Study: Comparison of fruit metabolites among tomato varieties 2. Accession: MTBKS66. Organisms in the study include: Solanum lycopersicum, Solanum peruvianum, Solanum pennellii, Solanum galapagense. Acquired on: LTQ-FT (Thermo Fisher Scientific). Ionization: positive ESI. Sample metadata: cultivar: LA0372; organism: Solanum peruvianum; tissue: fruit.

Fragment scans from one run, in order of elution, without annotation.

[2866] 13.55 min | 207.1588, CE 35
133.0665 = 45
145.0966 = 30
147.0447 = 3
151.1572 = 100
161.0347 = 5
178.9736 = 4
188.9800 = 17
190.1508 = 11

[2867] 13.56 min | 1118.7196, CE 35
860.5002 = 100
985.8754 = 29

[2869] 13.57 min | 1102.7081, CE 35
339.2079 = 5
391.3102 = 5
485.3044 = 17
486.3486 = 19
607.1509 = 5
608.3422 = 10
632.6960 = 5
633.4740 = 4
647.3040 = 22
648.3143 = 34
665.2430 = 71
666.2355 = 100
891.4045 = 4
892.4631 = 9
893.3199 = 9
971.4365 = 9
1044.3850 = 29
1084.4747 = 41

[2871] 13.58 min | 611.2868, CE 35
195.0654 = 11
196.1247 = 8
236.1089 = 6
365.2726 = 7
366.2591 = 10
367.2115 = 10
369.2089 = 7
370.2358 = 8
397.2221 = 31
398.2064 = 63
399.2582 = 87
437.1626 = 10
438.2284 = 13
448.2422 = 17
449.2308 = 69
450.2695 = 100
579.4082 = 37
593.3170 = 6

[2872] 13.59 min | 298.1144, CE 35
152.0847 = 78
166.1023 = 100

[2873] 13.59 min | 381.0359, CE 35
311.9448 = 31
313.0067 = 100

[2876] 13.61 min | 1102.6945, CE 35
339.2761 = 7
485.4566 = 12
486.3123 = 18
504.3886 = 8
607.3798 = 7
608.3762 = 6
633.4019 = 7
647.2743 = 19
648.2728 = 36
665.2137 = 75
666.3282 = 100
834.6288 = 6
875.6189 = 5
892.4656 = 6
893.2635 = 10
971.2521 = 5
1044.4060 = 24
1084.5498 = 56

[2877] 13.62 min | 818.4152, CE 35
472.2280 = 7
571.2490 = 9
642.3035 = 6
665.9362 = 23
680.0447 = 67
687.6561 = 7
722.3421 = 17
723.0154 = 8
727.5690 = 8
736.2258 = 61
736.9232 = 32
744.6353 = 19
777.4116 = 9
778.0851 = 56
786.5757 = 100
801.1671 = 22
801.9453 = 8
808.4485 = 8

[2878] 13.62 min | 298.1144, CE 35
152.0556 = 100
166.0776 = 18
280.1461 = 3

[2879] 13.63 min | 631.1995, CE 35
307.1519 = 30
469.0670 = 100

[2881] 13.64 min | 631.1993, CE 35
307.0621 = 23
433.1440 = 4
451.3270 = 5
469.0461 = 100

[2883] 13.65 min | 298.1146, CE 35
152.0869 = 100
166.2044 = 9
280.0755 = 5

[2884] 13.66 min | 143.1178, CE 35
71.0797 = 6
83.0908 = 4
101.1039 = 16
102.1286 = 43
120.1335 = 4
125.0680 = 100
133.9905 = 5

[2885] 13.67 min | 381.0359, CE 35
312.0037 = 27
313.0059 = 100

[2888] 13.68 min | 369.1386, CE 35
237.2047 = 15
278.3080 = 13
291.1196 = 18
293.3600 = 19
294.8345 = 19
306.1791 = 13
307.3579 = 21
325.2564 = 36
327.0887 = 46
328.2914 = 73
331.2541 = 14
335.3244 = 17
345.0759 = 14
346.3846 = 24
350.9348 = 100
352.2238 = 18
359.4367 = 35
360.2735 = 23

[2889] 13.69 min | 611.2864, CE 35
195.0217 = 10
196.1501 = 8
365.2404 = 6
366.3032 = 9
367.2380 = 9
369.2331 = 8
370.2495 = 7
397.2711 = 28
398.3017 = 62
399.3129 = 67
436.2523 = 6
437.2968 = 10
438.1869 = 13
448.1970 = 14
449.2200 = 55
450.2969 = 100
579.2261 = 38
593.1852 = 6

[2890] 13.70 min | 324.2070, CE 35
203.1757 = 14
268.1716 = 100

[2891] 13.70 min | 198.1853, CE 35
72.0389 = 41
81.1066 = 91
85.0238 = 14
86.0742 = 42
105.1048 = 6
106.0173 = 11
110.1176 = 16
114.1277 = 60
124.1661 = 18
125.0925 = 34
135.1567 = 24
137.0614 = 9
152.1700 = 13
156.1906 = 24
170.0956 = 28
180.2049 = 100
181.1764 = 26
188.8466 = 13

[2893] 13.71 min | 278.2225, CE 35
207.2319 = 32
261.2426 = 100

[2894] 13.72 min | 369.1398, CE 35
145.1755 = 15
187.0278 = 17
237.2687 = 25
267.1876 = 32
278.2117 = 18
279.0900 = 31
305.7310 = 26
321.9696 = 25
323.3191 = 16
324.3326 = 28
325.3657 = 28
327.1959 = 41
328.2714 = 100
339.6737 = 30
345.1440 = 45
349.0132 = 39
350.8079 = 56
359.7826 = 47

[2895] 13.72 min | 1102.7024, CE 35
339.2934 = 5
391.1039 = 6
485.3697 = 19
486.2464 = 18
504.2778 = 7
607.6659 = 6
647.3924 = 20
648.2900 = 26
665.2379 = 71
666.4188 = 100
745.3971 = 5
892.5421 = 9
893.4727 = 12
971.2651 = 7
989.4821 = 8
1044.4521 = 31
1074.2466 = 6
1084.5546 = 43

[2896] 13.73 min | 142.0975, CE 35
82.0811 = 5
98.0763 = 100
101.1385 = 4
110.1232 = 6
111.9148 = 4
114.0962 = 15
124.1343 = 25
125.0719 = 11
126.9218 = 5
133.1406 = 4

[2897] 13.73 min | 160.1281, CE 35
77.9523 = 4
102.1374 = 5
109.0571 = 8
114.0822 = 40
116.0279 = 17
117.0160 = 3
119.0614 = 34
131.9794 = 9
137.0700 = 3
142.0366 = 100
150.8818 = 30

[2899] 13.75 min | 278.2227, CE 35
190.2672 = 3
207.1273 = 32
261.2425 = 100

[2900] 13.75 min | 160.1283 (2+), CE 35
72.0885 = 100
89.1862 = 32
114.1383 = 5
118.9474 = 5
126.2404 = 69
139.7267 = 3
142.0426 = 14
143.2896 = 48
150.7390 = 5

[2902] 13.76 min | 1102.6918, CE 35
339.1767 = 11
485.2945 = 15
486.2661 = 16
487.2724 = 6
536.1973 = 5
607.2843 = 7
633.2050 = 5
647.2621 = 23
648.2701 = 22
665.2455 = 50
666.2528 = 100
835.3835 = 5
892.1846 = 11
893.3545 = 11
971.4135 = 10
989.6104 = 5
1044.3729 = 20
1084.5405 = 48

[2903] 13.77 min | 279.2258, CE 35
207.1912 = 10
208.1412 = 23
262.1808 = 100

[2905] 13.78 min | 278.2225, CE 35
207.1786 = 31
261.2102 = 100

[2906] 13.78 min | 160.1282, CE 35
114.0531 = 12
116.0954 = 3
119.1042 = 10
126.1476 = 100
132.1509 = 4
138.9955 = 10
142.0500 = 22
148.0492 = 4
150.8990 = 9

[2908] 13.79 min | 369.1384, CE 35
199.1967 = 19
207.2619 = 20
277.1870 = 19
280.0537 = 29
310.1807 = 26
325.0674 = 29
327.2823 = 54
328.3942 = 66
333.0933 = 22
334.0093 = 40
338.3321 = 36
340.1967 = 35
341.3610 = 29
346.4303 = 19
351.2359 = 100
351.8981 = 53
353.9452 = 22
359.8487 = 61

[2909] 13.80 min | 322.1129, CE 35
125.0532 = 4
143.1589 = 13
268.2368 = 5
268.9463 = 4
276.2201 = 3
286.7723 = 23
304.1955 = 70
304.9811 = 100
312.8650 = 8

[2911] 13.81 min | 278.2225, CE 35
190.1892 = 3
207.2634 = 30
261.2354 = 100

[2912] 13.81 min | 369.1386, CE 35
181.0235 = 8
217.1214 = 12
222.1112 = 18
261.0221 = 16
292.3079 = 9
293.0339 = 10
304.0394 = 18
306.1999 = 11
309.9228 = 34
323.0012 = 24
325.3592 = 17
327.1536 = 34
340.9776 = 9
342.7353 = 11
347.0373 = 13
350.9718 = 100
357.8443 = 25
360.3641 = 13

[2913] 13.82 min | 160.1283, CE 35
77.0938 = 3
78.1006 = 6
97.0889 = 3
98.0130 = 5
103.1111 = 3
107.0308 = 3
108.9697 = 8
114.0673 = 33
115.0525 = 10
116.0969 = 6
118.1429 = 4
119.0966 = 25
126.1090 = 100
132.1187 = 8
138.9686 = 14
142.0707 = 93

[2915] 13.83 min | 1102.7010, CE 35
339.1608 = 7
485.2460 = 12
486.2705 = 20
487.3256 = 4
505.3803 = 4
536.2680 = 5
607.2074 = 6
608.3140 = 11
647.2686 = 25
648.2564 = 26
665.1801 = 53
666.3190 = 100
875.6140 = 3
892.4331 = 7
893.3833 = 10
1044.3761 = 18
1074.5442 = 7
1084.6030 = 33

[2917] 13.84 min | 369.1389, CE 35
128.9482 = 13
208.0763 = 17
213.1936 = 19
217.1987 = 15
237.0746 = 21
247.8503 = 10
277.1784 = 18
278.8605 = 9
300.3387 = 18
314.0625 = 24
317.2980 = 38
323.0516 = 61
325.1688 = 24
328.2784 = 87
335.2870 = 50
340.7793 = 29
351.1083 = 100
359.6607 = 61

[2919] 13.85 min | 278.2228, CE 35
190.1725 = 3
207.1441 = 31
260.3075 = 6
261.1926 = 100

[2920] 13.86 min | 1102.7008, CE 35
339.3177 = 5
340.3167 = 4
485.3982 = 18
486.3875 = 12
487.2574 = 4
505.2860 = 3
607.3177 = 7
608.4135 = 9
647.3842 = 18
648.2704 = 21
665.2333 = 58
666.2975 = 100
892.3246 = 4
971.5997 = 6
989.5165 = 6
1043.8657 = 7
1044.5433 = 16
1084.4849 = 33

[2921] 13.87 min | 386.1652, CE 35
224.0327 = 5
230.1506 = 10
248.1828 = 5
293.0377 = 13
295.9948 = 5
300.0734 = 5
326.2699 = 3
340.2015 = 7
345.1513 = 4
350.2775 = 16
350.9043 = 100
354.9017 = 3
358.1204 = 5
368.2244 = 51
369.0660 = 66
370.9167 = 3
374.2455 = 5
376.7375 = 11

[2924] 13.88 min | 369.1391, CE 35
173.1384 = 22
237.2860 = 23
240.2547 = 18
268.1176 = 13
294.3342 = 30
310.1695 = 22
311.8277 = 15
322.7773 = 14
323.9040 = 13
325.0582 = 21
327.2664 = 49
328.2830 = 46
340.9440 = 21
351.1122 = 100
352.0630 = 14
360.2625 = 14
360.8815 = 14
363.9864 = 22

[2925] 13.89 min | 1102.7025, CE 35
339.1977 = 6
485.2805 = 18
486.2919 = 20
487.1678 = 9
505.1246 = 5
607.3204 = 7
608.3025 = 13
633.4645 = 5
647.2611 = 11
648.3984 = 24
665.3350 = 86
666.3816 = 100
892.5396 = 13
893.5204 = 9
971.2925 = 7
988.8940 = 6
1044.4622 = 29
1084.5344 = 52

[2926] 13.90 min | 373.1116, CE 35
136.1292 = 47
145.1467 = 8
163.2107 = 20
178.1162 = 10
193.1603 = 14
211.1149 = 7
212.2130 = 13
238.1189 = 12
239.0158 = 7
244.2954 = 8
246.1410 = 13
303.2532 = 14
311.2029 = 13
313.1003 = 53
326.9046 = 14
351.9184 = 7
354.9799 = 100
356.1038 = 34

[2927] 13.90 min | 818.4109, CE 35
455.3038 = 4
472.3049 = 9
666.1142 = 15
679.9728 = 59
688.0156 = 9
722.3652 = 8
722.9778 = 5
727.4910 = 8
735.6135 = 6
736.3167 = 35
736.9766 = 28
744.5685 = 16
777.8193 = 33
778.5641 = 11
786.6575 = 100
795.6637 = 5
800.8942 = 8
801.5406 = 8

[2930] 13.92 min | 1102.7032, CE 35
357.2859 = 7
485.3873 = 18
486.3447 = 26
504.3834 = 9
607.2627 = 7
608.2769 = 9
647.2684 = 21
648.3577 = 35
665.2917 = 92
666.3237 = 100
746.5358 = 8
834.2673 = 8
892.3721 = 10
893.1726 = 7
971.2288 = 7
989.4021 = 9
1044.4517 = 28
1084.5593 = 44

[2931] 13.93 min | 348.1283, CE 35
127.1336 = 6
140.1522 = 4
144.9661 = 15
148.1313 = 7
168.0828 = 69
173.1508 = 4
186.1212 = 100
201.1454 = 9
210.2494 = 9
227.9727 = 18
252.0953 = 4
258.1325 = 10
267.2329 = 10
294.1811 = 5
312.0275 = 62
329.9020 = 93
339.1319 = 9

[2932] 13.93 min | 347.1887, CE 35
127.0495 = 9
145.0595 = 20
163.1205 = 3
266.1932 = 100
329.2232 = 9
338.0709 = 6
338.7769 = 3

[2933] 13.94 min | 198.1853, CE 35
78.9558 = 13
83.0539 = 100
84.0814 = 12
95.1201 = 53
100.0526 = 43
107.1300 = 64
110.0756 = 7
121.1595 = 67
125.0971 = 20
139.1747 = 8
152.1804 = 5
170.2025 = 18
178.0701 = 7
180.1321 = 82
181.1264 = 13
189.1077 = 13

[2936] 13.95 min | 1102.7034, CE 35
339.0816 = 8
485.2903 = 16
486.2906 = 21
505.1013 = 6
599.4977 = 7
607.3315 = 6
608.3097 = 12
647.3477 = 18
648.3245 = 30
665.2729 = 77
666.2202 = 100
746.2237 = 6
892.6311 = 12
893.4908 = 11
971.4578 = 9
989.5226 = 7
1044.3506 = 33
1084.6350 = 39

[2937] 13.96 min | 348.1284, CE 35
127.1262 = 8
140.1526 = 4
145.0223 = 21
146.0711 = 4
163.0701 = 7
168.0283 = 68
186.1378 = 81
201.1151 = 10
210.1976 = 8
228.2326 = 9
252.1334 = 4
258.0473 = 10
258.9278 = 3
294.1442 = 4
302.0397 = 3
312.0806 = 53
329.8973 = 100
339.0435 = 20

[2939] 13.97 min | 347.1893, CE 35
127.0244 = 5
144.9470 = 12
163.0009 = 4
266.1718 = 100
329.0826 = 5

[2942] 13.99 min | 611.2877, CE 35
195.1271 = 8
196.0841 = 9
197.1197 = 5
366.2382 = 9
367.2013 = 13
369.2537 = 6
370.3194 = 7
397.2409 = 30
398.2522 = 62
399.3250 = 83
436.2106 = 6
437.1234 = 8
438.1303 = 12
448.1661 = 20
449.2268 = 64
450.2193 = 100
579.1730 = 45
594.2348 = 5

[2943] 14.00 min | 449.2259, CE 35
200.2343 = 5
204.0711 = 6
212.2036 = 7
228.0873 = 13
229.0183 = 18
246.0816 = 100
431.1396 = 12

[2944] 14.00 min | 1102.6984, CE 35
339.0892 = 7
485.1629 = 24
486.3019 = 29
487.3364 = 6
504.2949 = 11
607.3238 = 11
608.3296 = 8
633.4396 = 7
647.2484 = 12
648.3690 = 28
665.2256 = 69
666.3107 = 100
892.3683 = 11
893.2230 = 5
971.1908 = 6
989.3641 = 6
1044.4656 = 24
1084.5216 = 48

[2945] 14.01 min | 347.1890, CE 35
127.1248 = 5
144.9831 = 12
257.7531 = 10
266.1585 = 100
329.1580 = 4
338.7545 = 3

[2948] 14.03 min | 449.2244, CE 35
200.1556 = 5
204.1799 = 7
212.1296 = 9
228.1491 = 13
229.0767 = 20
246.1049 = 100
431.0608 = 9

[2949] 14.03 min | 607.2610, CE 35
363.2175 = 7
395.2581 = 100
396.3264 = 8

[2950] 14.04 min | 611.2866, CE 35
195.1595 = 14
196.1795 = 9
236.1393 = 6
365.2795 = 6
366.2585 = 8
367.2086 = 11
368.3141 = 8
369.2615 = 9
370.2211 = 9
397.2290 = 36
398.3239 = 73
399.2745 = 79
437.1526 = 8
438.1368 = 18
448.3181 = 20
449.2677 = 63
450.2565 = 100
579.2551 = 42

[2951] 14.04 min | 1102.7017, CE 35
339.2275 = 7
391.2684 = 5
485.3275 = 17
486.3345 = 15
487.3041 = 7
598.2058 = 5
608.2310 = 9
647.2812 = 14
648.3724 = 34
665.2482 = 70
666.3204 = 100
874.5463 = 7
892.4244 = 12
893.4930 = 7
971.2396 = 8
989.2698 = 7
1044.3625 = 33
1084.5403 = 52

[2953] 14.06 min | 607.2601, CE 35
363.3593 = 7
395.2288 = 100
396.3712 = 12

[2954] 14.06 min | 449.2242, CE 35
187.1700 = 3
200.2054 = 4
204.0634 = 8
212.1093 = 7
228.1987 = 14
229.1653 = 15
246.1001 = 100
431.1143 = 10

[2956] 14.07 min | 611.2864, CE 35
195.1649 = 13
196.0648 = 7
236.1756 = 5
366.2629 = 9
367.2990 = 11
369.1655 = 7
370.1559 = 10
397.2283 = 31
398.2437 = 67
399.2382 = 74
436.2117 = 7
437.1882 = 9
438.2803 = 11
448.2053 = 19
449.2329 = 66
450.2354 = 100
579.2270 = 41
594.2802 = 5

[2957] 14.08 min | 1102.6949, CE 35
339.2426 = 6
485.2732 = 20
486.2633 = 24
487.2852 = 9
607.3386 = 5
608.3393 = 15
647.3845 = 17
648.3455 = 34
665.2572 = 70
666.2782 = 100
859.7542 = 5
892.3207 = 13
893.3123 = 16
971.5121 = 7
989.1110 = 6
1044.4369 = 36
1074.3572 = 9
1084.6361 = 61

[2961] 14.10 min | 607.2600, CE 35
363.2508 = 9
395.2391 = 100
396.3014 = 10
575.2131 = 4

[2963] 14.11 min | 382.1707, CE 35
202.1639 = 4
220.2324 = 97
313.2066 = 11
313.9628 = 100

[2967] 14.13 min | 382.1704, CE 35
202.1355 = 4
220.1175 = 100
313.9204 = 83

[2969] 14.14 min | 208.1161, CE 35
135.9573 = 3
138.1031 = 90
139.1354 = 4
146.1835 = 27
147.1179 = 3
149.0880 = 42
152.1780 = 74
157.1224 = 5
164.1319 = 9
165.0961 = 7
167.0852 = 100
176.0935 = 4
178.2193 = 10
184.9570 = 56
190.1000 = 31
191.0829 = 10
192.0738 = 5
192.9125 = 5

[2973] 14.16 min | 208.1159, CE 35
90.0940 = 12
119.1386 = 8
135.9627 = 17
138.0781 = 96
145.0789 = 20
146.0988 = 12
147.9806 = 7
149.1954 = 52
151.1816 = 53
152.1783 = 100
161.1285 = 14
161.9808 = 25
166.0763 = 17
166.9694 = 82
185.0543 = 18
190.0594 = 76
191.1519 = 23
193.1774 = 8

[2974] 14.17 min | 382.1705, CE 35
202.1236 = 4
220.1399 = 100
313.9340 = 59

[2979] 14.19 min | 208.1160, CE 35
90.1181 = 21
116.1531 = 5
128.9729 = 4
133.1673 = 25
138.1590 = 58
145.1870 = 14
146.1766 = 18
151.1501 = 58
152.1177 = 100
162.1811 = 33
165.0426 = 10
167.0679 = 39
176.0877 = 8
180.1386 = 22
184.8177 = 21
190.0492 = 53
191.0184 = 9
199.1408 = 8

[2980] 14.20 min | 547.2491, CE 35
220.1942 = 59
222.1032 = 5
293.1736 = 10
309.3788 = 4
367.3743 = 7
381.9625 = 100
405.1011 = 3
529.0279 = 8
529.8439 = 4

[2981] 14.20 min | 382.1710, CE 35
202.2009 = 4
220.1036 = 100
313.9085 = 100

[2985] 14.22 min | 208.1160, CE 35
90.0811 = 16
90.9733 = 7
121.0217 = 10
133.1598 = 22
134.1604 = 53
138.0859 = 80
146.1482 = 42
148.0144 = 11
149.1190 = 26
150.0987 = 11
151.1785 = 80
152.1635 = 100
166.0727 = 26
167.0030 = 72
180.1452 = 10
184.8776 = 34
190.0766 = 85
190.9029 = 20

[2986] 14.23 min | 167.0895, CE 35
120.2213 = 16
121.1518 = 100
150.1525 = 5

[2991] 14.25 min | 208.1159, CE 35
120.1251 = 9
133.1205 = 23
134.1595 = 20
138.1565 = 68
145.1113 = 16
146.0898 = 29
150.0472 = 12
151.0631 = 64
152.2012 = 100
162.1311 = 15
166.0826 = 34
167.1419 = 52
180.1446 = 25
185.1539 = 33
187.0035 = 17
189.9923 = 84
193.1962 = 19
199.1160 = 15
